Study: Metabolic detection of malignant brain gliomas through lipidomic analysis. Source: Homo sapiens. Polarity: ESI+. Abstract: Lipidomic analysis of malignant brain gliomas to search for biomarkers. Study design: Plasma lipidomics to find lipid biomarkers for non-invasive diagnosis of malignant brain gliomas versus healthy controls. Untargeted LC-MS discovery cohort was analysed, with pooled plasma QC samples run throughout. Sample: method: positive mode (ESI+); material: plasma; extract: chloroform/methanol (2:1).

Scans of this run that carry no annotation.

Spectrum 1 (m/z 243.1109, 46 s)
243.110:100 203.008:71 80.950:17 59.062:9 187.123:8 186.074:6 113.097:6 176.066:5 106.951:4 228.087:3

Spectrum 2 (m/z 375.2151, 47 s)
375.214:100 80.949:33 82.946:11 186.074:5 191.042:5 112.896:4 96.922:4 127.016:3 187.069:3 208.872:3 191.077:3 206.894:3 208.891:3 59.061:3 206.876:2 186.912:2 164.930:2 121.065:1

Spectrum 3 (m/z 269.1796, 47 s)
269.179:100 80.949:54 82.946:32 115.022:19 160.043:7 208.873:5 164.930:5 87.027:4 92.017:3 143.016:3 228.085:2

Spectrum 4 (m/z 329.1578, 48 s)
147.053:100 288.981:37 162.077:14

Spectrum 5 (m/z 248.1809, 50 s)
80.949:100 248.181:47 131.138:13 130.142:12 129.132:12 127.125:6 128.135:6 126.128:6

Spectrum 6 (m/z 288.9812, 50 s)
147.053:100 162.077:15 288.981:15 80.949:7 148.057:4

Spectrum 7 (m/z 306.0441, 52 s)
306.045:100 59.061:19 80.948:7 144.044:7 172.826:5

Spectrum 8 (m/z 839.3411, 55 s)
453.168:100 425.137:32 437.194:21 454.171:9

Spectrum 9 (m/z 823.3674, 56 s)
437.194:100 409.163:16 438.198:13

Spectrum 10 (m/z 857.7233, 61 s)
318.301:100 256.264:29 274.274:11 319.304:9 88.076:7 102.092:4

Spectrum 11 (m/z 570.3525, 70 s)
184.074:100 512.299:43 86.097:21 125.000:7 513.303:6 198.090:5 139.016:5

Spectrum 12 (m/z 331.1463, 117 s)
235.148:100 220.125:92 331.147:40 221.129:12 236.152:11 223.149:9 251.144:6 236.120:5 237.165:4
